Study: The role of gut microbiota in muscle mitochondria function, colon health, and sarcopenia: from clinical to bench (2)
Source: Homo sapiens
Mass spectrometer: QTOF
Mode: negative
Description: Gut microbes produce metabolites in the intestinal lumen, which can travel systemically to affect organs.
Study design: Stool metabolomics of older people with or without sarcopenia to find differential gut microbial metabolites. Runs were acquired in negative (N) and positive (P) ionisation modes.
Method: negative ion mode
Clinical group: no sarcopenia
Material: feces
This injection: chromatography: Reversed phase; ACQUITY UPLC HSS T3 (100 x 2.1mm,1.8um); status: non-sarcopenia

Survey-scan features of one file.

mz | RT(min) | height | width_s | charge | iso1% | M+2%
255.115 | 4.66 | 5.1e2 | 6 | - | - | -
429.159 | 4.67 | 3.6e2 | 2 | - | - | -
130.066 | 4.68 | 1.5e3 | 3 | - | - | -
144.045 | 4.68 | 8.8e2 | 3 | - | - | -
454.134 | 4.68 | 7.3e2 | 3 | - | - | -
174.056 | 4.68 | 6.6e2 | 2 | - | - | -
363.941 | 4.68 | 3.0e2 | 3 | - | - | -
389.123 | 4.68 | 1.7e3 | 3 | 1 | 22 | -
452.119 | 4.68 | 4.7e2 | 2 | - | - | -
124.076 | 4.68 | 3.7e2 | 3 | - | - | -
213.114 | 4.68 | 2.8e2 | 4 | - | - | -
725.217 | 4.69 | 4.0e2 | 7 | - | - | -
648.262 | 4.69 | 3.8e2 | 10 | - | - | -
674.278 | 4.70 | 1.7e3 | 10 | - | - | -
611.283 | 4.70 | 1.0e3 | 10 | 1 | 49 | -
909.470 | 4.70 | 8.7e2 | 5 | 1 | 47 | -
486.250 | 4.70 | 3.1e2 | 2 | - | - | -
690.245 | 4.71 | 1.1e3 | 11 | 1 | 51 | -
602.185 | 4.71 | 4.1e2 | 2 | - | - | -
189.957 | 4.71 | 3.8e2 | 4 | - | - | -
663.227 | 4.71 | 3.0e2 | 8 | - | - | -
689.227 | 4.72 | 6.5e2 | 6 | - | - | -
623.306 | 4.73 | 1.6e3 | 8 | 1 | 43 | -
605.296 | 4.73 | 1.0e3 | 22 | 1 | 40 | -
239.128 | 4.73 | 5.0e2 | 6 | - | - | -
703.290 | 4.73 | 4.5e2 | 5 | - | - | -
686.301 | 4.73 | 4.4e2 | 6 | - | - | -
402.083 | 4.73 | 4.1e2 | 2 | - | - | -
406.208 | 4.73 | 3.7e2 | 6 | - | - | -
668.291 | 4.73 | 3.4e2 | 4 | - | - | -
343.118 | 4.73 | 1.5e3 | 5 | 1 | 32 | -
404.098 | 4.73 | 1.2e3 | 3 | - | - | -
407.168 | 4.73 | 8.4e2 | 4 | - | - | -
339.087 | 4.73 | 6.8e2 | 3 | - | - | -
334.141 | 4.73 | 5.0e2 | 18 | - | - | -
406.114 | 4.73 | 4.7e2 | 5 | - | - | -
461.191 | 4.73 | 4.1e2 | 5 | - | - | -
697.282 | 4.73 | 3.6e2 | 4 | - | - | -
155.108 | 4.74 | 1.2e3 | 4 | - | - | -
394.077 | 4.74 | 9.8e2 | 3 | - | - | -
1035.496 | 4.74 | 9.3e2 | 3 | 1 | 57 | -
333.144 | 4.74 | 5.8e2 | 6 | - | - | -
319.129 | 4.74 | 5.6e2 | 4 | - | - | -
732.207 | 4.74 | 4.4e2 | 8 | - | - | -
587.286 | 4.74 | 4.0e2 | 15 | - | - | -
120.082 | 4.74 | 2.7e2 | 4 | - | - | -
396.093 | 4.75 | 1.1e3 | 3 | - | - | -
167.035 | 4.75 | 8.3e2 | 3 | - | - | -
675.280 | 4.75 | 6.4e2 | 10 | - | - | -
190.028 | 4.75 | 6.1e2 | 2 | - | - | -
353.127 | 4.75 | 6.1e2 | 4 | - | - | -
593.320 | 4.75 | 4.7e2 | 9 | - | - | -
709.250 | 4.77 | 8.0e2 | 13 | 1 | 50 | -
390.119 | 4.78 | 9.1e2 | 4 | - | - | -
327.123 | 4.78 | 7.5e2 | 4 | - | - | -
647.259 | 4.78 | 7.4e2 | 11 | - | - | -
101.060 | 4.78 | 2.7e2 | 3 | - | - | -
417.158 | 4.79 | 6.7e2 | 3 | - | - | -
381.191 | 4.80 | 7.7e2 | 3 | - | - | -
319.128 | 4.81 | 8.5e2 | 3 | - | - | -
319.165 | 4.81 | 5.0e2 | 4 | - | - | -
243.898 | 4.81 | 3.8e2 | 3 | - | - | -
468.212 | 4.82 | 1.2e3 | 4 | 1 | 35 | -
500.239 | 4.82 | 8.4e2 | 4 | - | - | -
122.894 | 4.82 | 3.7e2 | 9 | - | - | -
337.164 | 4.82 | 3.6e2 | 6 | - | - | -
461.184 | 4.83 | 4.2e2 | 2 | - | - | -
189.957 | 4.83 | 3.0e2 | 8 | - | - | -
533.223 | 4.84 | 8.7e2 | 6 | - | - | -
317.196 | 4.84 | 5.2e2 | 5 | - | - | -
534.143 | 4.84 | 3.6e2 | 2 | - | - | -
268.953 | 4.84 | 3.4e2 | 6 | - | - | -
568.120 | 4.85 | 1.2e3 | 3 | 1 | 28 | 91
815.566 | 4.85 | 9.0e2 | 2 | - | - | -
486.223 | 4.85 | 6.9e2 | 6 | - | - | -
484.207 | 4.85 | 5.5e2 | 14 | - | - | -
532.142 | 4.85 | 5.3e2 | 3 | - | - | -
489.281 | 4.85 | 5.2e2 | 3 | - | - | -
527.227 | 4.85 | 5.0e2 | 3 | - | - | -
465.238 | 4.85 | 4.5e2 | 2 | - | - | -
492.256 | 4.85 | 3.9e2 | 2 | - | - | -
343.212 | 4.85 | 3.0e2 | 4 | - | - | -
391.176 | 4.86 | 1.5e3 | 3 | 1 | 21 | -
349.084 | 4.86 | 3.8e2 | 2 | - | - | -
376.103 | 4.87 | 1.1e3 | 5 | - | - | -
516.197 | 4.87 | 3.2e2 | 5 | - | - | -
506.203 | 4.87 | 3.1e2 | 7 | - | - | -
363.144 | 4.87 | 4.7e2 | 3 | - | - | -
313.108 | 4.88 | 7.8e2 | 5 | - | - | -
377.122 | 4.88 | 6.4e2 | 5 | - | - | -
197.765 | 4.88 | 4.4e2 | 4 | - | - | -
413.163 | 4.89 | 1.7e3 | 4 | 1 | 25 | -
281.102 | 4.89 | 6.4e2 | 2 | - | - | -
195.066 | 4.89 | 4.9e2 | 2 | - | - | -
387.108 | 4.90 | 8.9e2 | 4 | - | - | -
522.306 | 4.90 | 5.0e2 | 2 | - | - | -
229.083 | 4.90 | 3.9e2 | 6 | - | - | -
138.056 | 4.90 | 2.9e2 | 3 | - | - | -
345.227 | 4.91 | 5.4e2 | 14 | - | - | -
325.978 | 4.91 | 5.2e2 | 2 | - | - | -
